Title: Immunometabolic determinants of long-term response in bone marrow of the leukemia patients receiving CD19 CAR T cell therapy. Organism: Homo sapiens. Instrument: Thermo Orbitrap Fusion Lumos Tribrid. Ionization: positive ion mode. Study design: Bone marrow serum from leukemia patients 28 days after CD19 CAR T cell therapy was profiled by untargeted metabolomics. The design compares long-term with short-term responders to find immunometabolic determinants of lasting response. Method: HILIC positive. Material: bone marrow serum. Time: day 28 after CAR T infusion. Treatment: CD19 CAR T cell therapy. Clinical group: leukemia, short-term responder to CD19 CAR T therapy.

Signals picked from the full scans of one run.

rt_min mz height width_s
5.38 196.1808 2.0e5 27
5.39 178.2899 6.9e5 12
5.39 187.0979 2.3e5 20
5.40 673.5275 1.3e6 3
5.40 125.1073 1.1e6 16
5.40 469.3117 7.5e5 17
5.40 226.0824 5.2e5 8
5.40 313.1550 4.5e5 5
5.40 444.3799 3.0e5 28
5.40 112.0505 2.8e5 8
5.40 158.0125 2.7e5 32
5.40 175.0012 2.0e5 11
5.40 313.2204 2.0e5 5
5.40 438.2980 1.9e5 21
5.41 356.2794 5.5e5 5
5.41 366.2637 4.7e5 5
5.41 526.2923 4.7e5 20
5.41 330.2461 3.6e5 3
5.41 457.3041 2.5e5 21
5.41 481.3122 2.4e5 6
5.41 284.1355 2.1e5 5
5.41 165.1386 2.0e5 16
5.42 508.3758 1.3e6 7
5.42 647.5118 7.4e5 2
5.42 86.0964 5.5e5 22
5.42 130.0651 2.1e5 9
5.43 140.0019 1.7e6 33
5.43 111.0553 9.4e5 13
5.43 114.0662 8.7e5 8
5.43 179.0353 1.8e5 13
5.44 506.3601 9.5e5 3
5.45 159.0764 1.2e6 11
5.45 494.3604 5.0e5 3
5.45 92.0369 2.6e5 130
5.45 479.2961 2.4e5 9
5.45 527.2957 2.0e5 10
5.45 178.1227 1.7e5 15
5.46 340.2482 7.9e5 5
5.46 159.9700 3.1e5 13
5.46 343.2954 2.7e5 9
5.46 180.1019 2.6e5 5
5.46 265.1767 2.0e5 15
5.46 330.2639 3.1e5 7
5.46 202.9941 2.7e5 7
5.46 300.2171 2.2e5 5
5.46 236.1839 1.9e5 9
5.46 240.2323 1.8e5 6
5.47 502.2925 9.5e5 14
5.47 591.3177 7.9e5 10
5.47 302.2151 6.3e5 2
5.47 592.4699 6.1e5 2
5.47 271.0926 3.6e5 6
5.47 141.9833 2.6e5 17
5.47 627.5350 1.6e5 3
5.48 289.2205 5.3e5 4
5.48 649.3712 1.9e5 4
5.49 550.3865 1.7e6 2
5.49 572.3699 1.4e6 2
5.49 564.4386 6.1e5 2
5.49 124.9998 6.1e5 7
5.49 540.3659 3.1e5 9
5.49 115.1230 2.7e5 17
5.49 386.2902 2.5e5 5
5.50 548.3695 1.4e6 2
5.50 83.0603 7.7e5 5
5.51 602.3927 1.5e6 2
5.51 566.3217 8.8e5 2
5.51 242.2228 6.3e5 8
5.51 131.0919 6.2e5 2
5.51 536.3709 4.7e5 2
5.51 131.0948 4.6e5 2
5.51 279.1703 3.0e5 3
5.54 466.3292 1.0e6 2
5.54 98.9842 7.2e5 7
5.54 219.0571 7.2e5 17
5.55 338.2325 9.4e5 3
5.56 111.0553 1.1e6 8
5.56 516.3061 6.5e5 3
5.57 114.0662 6.3e5 12
5.57 194.1176 3.1e5 5
5.57 285.0946 1.6e5 18
5.58 302.2328 7.7e5 3
5.58 101.1073 5.8e5 30
5.58 339.2893 5.6e5 2
5.58 97.0760 5.4e5 13
5.58 139.1230 4.9e5 18
5.58 210.1601 4.0e5 33
5.58 171.1492 3.5e5 33
5.58 202.2165 2.8e5 31
5.58 480.3440 2.7e5 3
5.58 146.9804 2.5e5 28
5.58 220.1333 2.5e5 12
5.58 91.0542 2.1e5 19
5.58 172.0869 1.8e5 5
5.58 224.1758 1.5e5 13
5.59 412.3058 4.2e5 2
5.59 444.3796 3.3e5 16
5.59 308.2797 2.8e5 32
5.59 294.1339 2.8e5 18
5.59 352.3058 2.6e5 30
5.59 218.0925 1.9e5 15
5.60 111.0552 1.3e6 3
5.60 528.3077 7.9e5 3
5.60 532.2514 6.4e5 18
5.60 337.2738 5.7e5 2
5.60 313.2739 4.9e5 3
5.60 377.1664 4.1e5 19
5.60 155.9742 3.3e5 27
5.60 238.1439 2.5e5 16
5.60 322.2952 2.1e5 19
5.60 157.1335 1.9e5 10
5.60 165.1386 1.7e5 15
5.60 162.0662 1.6e5 10
5.60 109.0760 1.5e5 18
5.61 627.5345 1.7e6 3
5.61 388.3058 6.4e5 2
5.61 625.5187 2.4e5 3
5.61 266.1387 2.3e5 17
5.61 296.1494 2.1e5 12
5.61 228.2072 2.0e5 2
5.61 187.0979 1.9e5 11
5.61 186.9933 1.8e5 19
5.61 592.3213 1.7e5 3
5.61 190.0975 1.7e5 5
5.61 125.0709 1.6e5 30
5.61 537.8792 1.6e5 12
5.62 158.1539 1.2e6 4
5.62 202.1801 4.3e5 17
5.62 229.0038 3.9e5 17
5.62 361.2738 2.9e5 3
5.62 175.0866 2.5e5 14
5.62 180.1020 2.3e5 6
5.62 228.1959 2.2e5 18
5.62 288.2535 2.2e5 6
5.62 593.3328 2.0e5 6
5.62 460.2036 1.8e5 29
5.63 599.5036 6.4e5 2
5.63 386.2902 6.2e5 2
5.63 504.3061 6.2e5 2
5.63 358.2589 6.0e5 2
5.63 341.3050 3.6e5 3
5.63 100.0505 3.3e5 3
5.63 524.2744 3.0e5 4
5.63 177.1387 2.3e5 18
5.63 241.2039 2.2e5 3
5.63 189.1135 1.9e5 6
5.63 186.1602 1.8e5 5
5.63 479.2286 1.7e5 10
5.63 253.0208 1.5e5 16
5.64 300.2172 8.9e5 4
5.64 86.0964 8.5e5 13
5.64 603.5345 7.2e5 3
5.64 339.2894 3.7e5 3
5.64 440.2771 2.9e5 3
5.64 601.5179 2.5e5 3
5.64 356.2281 1.6e5 9
5.65 188.0707 1.8e6 6
5.65 540.3658 1.6e6 2
5.65 130.0651 1.3e6 2
5.65 210.9931 7.4e5 29
5.65 330.2276 3.0e5 3
5.65 118.0651 3.0e5 8
5.65 251.1279 2.6e5 4
5.65 112.0505 2.4e5 6
5.65 261.0676 2.3e5 8
5.65 384.2743 2.1e5 3
5.65 146.0601 1.9e5 5
5.66 305.1975 7.0e5 6
5.66 575.5029 4.8e5 3
5.66 500.2755 4.4e5 4
5.66 337.2739 4.1e5 3
5.66 577.5182 2.1e5 3
5.66 144.0808 1.6e5 6
5.67 476.2755 6.5e5 3
5.67 100.0505 4.8e5 3
5.67 313.2738 4.7e5 3
5.67 400.2540 2.9e5 12
5.67 436.2821 2.1e5 2
5.68 538.3501 2.2e5 5
5.68 125.1073 8.7e5 11
5.68 298.1148 4.4e5 6
5.68 452.2771 3.4e5 3
5.68 166.0723 3.2e5 6
5.68 356.1679 1.9e5 9
5.69 360.2744 3.4e5 2
5.69 111.0916 3.3e5 16
5.69 182.1653 2.5e5 9
5.69 172.0869 2.4e5 3
5.70 267.2067 3.0e5 16
5.70 152.0473 3.0e5 19
5.70 197.0008 1.8e5 18
5.71 534.3164 3.7e5 4
5.71 581.2390 3.4e5 4
5.71 358.2588 3.2e5 2
5.71 160.0869 3.1e5 2
5.71 197.1285 2.5e5 19
5.71 312.2171 2.5e5 2
5.71 332.2432 2.1e5 4
5.71 444.2804 2.1e5 5
5.72 317.1572 2.0e5 5
5.72 126.0662 1.8e5 11
5.72 206.1176 1.8e5 12
5.73 141.9833 3.0e5 29
5.73 236.1759 2.7e5 7
5.73 459.2503 2.4e5 3
5.73 152.0567 1.8e5 4
5.74 181.0285 1.4e6 51
5.74 234.1966 1.9e5 27
5.75 170.1288 6.9e5 18
5.75 165.0509 2.3e5 28
5.75 199.9990 1.7e5 29
5.76 139.9879 7.1e5 46
5.76 227.1280 3.2e5 3
5.76 274.2013 2.7e5 3
5.76 308.1844 2.3e5 4
5.76 85.0284 2.2e5 3
5.77 118.0862 7.8e5 22
5.77 218.0482 2.2e5 5
5.77 190.0975 2.2e5 3
5.77 100.1121 2.1e5 18
5.77 315.1340 1.6e5 3
5.78 127.0866 1.8e5 5
5.79 581.2391 4.3e5 3
5.79 582.2445 2.6e5 3
5.79 137.0709 1.9e5 5
5.79 295.1078 1.9e5 3
5.80 151.0866 1.1e6 4
5.80 478.1970 5.4e5 4
5.80 279.0934 4.9e5 16
5.80 330.2275 3.6e5 3
5.80 196.1445 3.1e5 11
5.80 202.0003 1.9e5 9
5.80 230.1400 1.7e5 10
5.81 450.3213 6.8e5 3
5.81 432.3107 6.7e5 3
5.81 105.1101 5.2e5 4
5.81 472.3031 3.4e5 2
5.81 302.1964 2.7e5 10
5.81 484.3028 1.8e5 2
5.81 467.3477 1.8e5 3
5.82 179.0353 2.3e5 15
5.83 332.2432 8.1e5 4
5.84 152.0567 1.8e6 4
5.84 248.0754 8.5e5 4
5.84 271.1653 6.7e5 3
5.84 284.1857 6.6e5 2
5.84 240.1020 6.2e5 10
5.84 284.1467 5.7e5 5
5.84 293.1475 2.3e5 2
5.85 531.2199 1.2e6 2
5.85 287.2008 9.2e5 2
5.86 272.1857 4.4e5 3
5.86 178.2867 2.7e5 3
5.87 120.0808 6.3e5 12
5.88 665.2455 2.3e5 3
5.88 100.0757 1.5e5 35
5.89 585.2704 1.0e6 2
5.89 130.0611 7.7e5 5
5.89 190.0499 6.0e5 4
5.89 178.2901 5.8e5 4
5.89 584.2625 3.2e5 3
5.89 283.1080 3.1e5 3
5.89 102.9757 1.5e5 3
5.91 386.2385 1.8e5 6
5.92 118.1226 1.4e6 4
5.92 129.1022 9.2e5 5
5.92 74.0983 1.6e5 10
5.93 75.0997 2.7e5 9
5.93 458.3479 1.9e5 3
5.94 261.0677 2.5e5 9
5.94 137.1073 1.8e5 15
5.95 526.2643 4.0e5 3
5.95 463.2326 3.6e5 4
5.95 80.1310 3.2e5 39
5.95 152.0473 3.1e5 8
5.95 196.0039 1.8e5 25
5.95 101.0709 1.5e5 9
5.96 124.0869 1.6e6 8
5.96 139.9879 6.8e5 7
5.96 328.1425 4.2e5 2
5.96 159.9700 3.4e5 29
5.96 533.2548 3.0e5 9
5.96 122.0812 2.8e5 10
5.96 180.1020 2.7e5 4
5.96 337.1429 2.4e5 29
5.96 85.0760 1.6e5 8
5.97 157.9746 8.2e5 46
5.97 257.1497 6.0e5 3
5.97 301.1185 5.2e5 8
5.97 115.0866 5.1e5 3
5.97 158.0125 3.7e5 29
5.97 279.1317 3.5e5 3
5.97 154.9773 3.1e5 25
5.97 175.0013 2.7e5 29
5.97 303.1416 2.0e5 5
5.97 359.1245 1.7e5 23
5.98 107.0491 1.3e6 4
5.99 330.2276 1.7e5 5
6.00 83.0604 7.0e5 4
6.00 456.3319 1.5e5 4
6.01 200.0230 3.3e5 29
6.01 332.2433 3.2e5 3
6.01 236.1840 2.5e5 34
6.01 225.1599 2.1e5 9
6.02 532.2515 7.0e5 10
6.02 129.1022 6.0e5 5
6.02 444.3796 2.5e5 8
6.02 471.2237 2.4e5 3
6.02 220.1082 2.3e5 11
6.02 217.1048 2.1e5 9
6.03 156.1132 1.3e6 3
6.03 106.0862 1.1e6 8
6.03 170.1288 1.0e6 5
6.03 118.0862 9.2e5 9
6.03 107.0491 8.9e5 2
6.03 125.1073 8.7e5 10
6.03 207.1240 4.8e5 8
6.03 471.1761 4.4e5 2
6.03 221.0922 3.3e5 29
6.03 149.0961 3.2e5 13
6.03 165.1134 2.9e5 10
6.03 203.0815 1.8e5 4
6.04 328.1424 1.0e6 2
6.04 83.0604 8.5e5 3
6.04 137.0458 8.1e5 4
6.04 206.1400 6.7e5 8
6.04 120.0655 5.2e5 5
6.04 156.9840 3.1e5 2
6.04 211.1441 2.4e5 9
6.04 288.1596 2.0e5 3
6.04 253.1046 1.9e5 4
6.04 272.1857 1.7e5 2
6.04 187.1442 1.5e5 9
6.05 88.0757 5.3e5 18
6.05 152.0706 4.3e5 7
6.05 258.1701 3.7e5 4
6.05 122.0964 3.1e5 13
6.05 141.9991 3.1e5 4
6.08 304.2120 1.2e6 4
6.08 83.0604 5.8e5 5
6.09 160.1394 1.7e5 7
6.09 160.1411 1.6e5 8
6.11 319.1654 2.3e5 3
6.13 208.1162 6.4e5 5
6.13 207.1128 3.4e5 5
6.15 143.1067 3.8e5 7
6.15 124.1121 2.2e5 8
6.15 125.0961 1.9e5 8
6.16 709.0722 4.4e5 7
6.16 118.0862 2.9e5 3
6.16 81.0447 2.5e5 4
6.16 339.0485 1.6e5 10
6.17 713.0664 1.0e6 7
6.17 179.0406 1.0e6 8
6.17 177.0436 9.5e5 8
6.17 711.0692 8.4e5 7
6.17 338.0503 6.8e5 8
6.17 285.0471 5.7e5 7
6.17 340.0472 5.5e5 8
6.17 717.0603 4.6e5 7
6.17 287.0442 3.9e5 7
6.17 283.0500 3.9e5 7
6.17 181.0376 3.4e5 7
6.17 336.0533 3.0e5 7
6.17 342.0443 2.3e5 7
6.17 444.0566 1.7e5 7
6.17 393.0505 1.7e5 6
6.21 464.1914 1.9e5 3
6.23 144.9822 1.0e6 8
6.23 126.1364 4.2e5 5
6.24 124.0869 7.1e5 5
6.24 118.0862 6.3e5 4
6.24 246.1238 4.2e5 3
6.24 509.3345 3.3e5 2
6.24 199.1012 1.8e5 5
6.26 106.0862 7.1e5 2
6.26 244.1545 4.1e5 4
6.26 192.1020 1.6e5 4
6.26 283.0077 1.5e5 3
6.26 173.1285 1.3e6 4
6.26 254.0595 9.2e5 2
6.26 430.0915 7.9e5 2
6.26 146.1176 6.9e5 4
6.26 130.0499 2.8e5 2
6.26 287.1004 1.7e5 4
6.26 447.1180 1.7e5 2
6.26 84.0444 1.5e5 4
6.27 118.0862 9.5e5 2
6.28 100.1120 2.7e5 3
6.29 83.0604 7.8e5 8
6.29 132.1019 2.9e5 4
6.29 534.3114 1.6e5 4
6.30 74.0600 2.2e5 60
6.31 299.1392 6.1e5 5
6.31 139.9879 3.3e5 6
6.31 267.1339 2.1e5 4
6.31 88.0505 1.8e5 5
6.32 104.1070 1.4e6 11
6.32 124.0869 8.0e5 9
6.32 532.2514 7.0e5 41
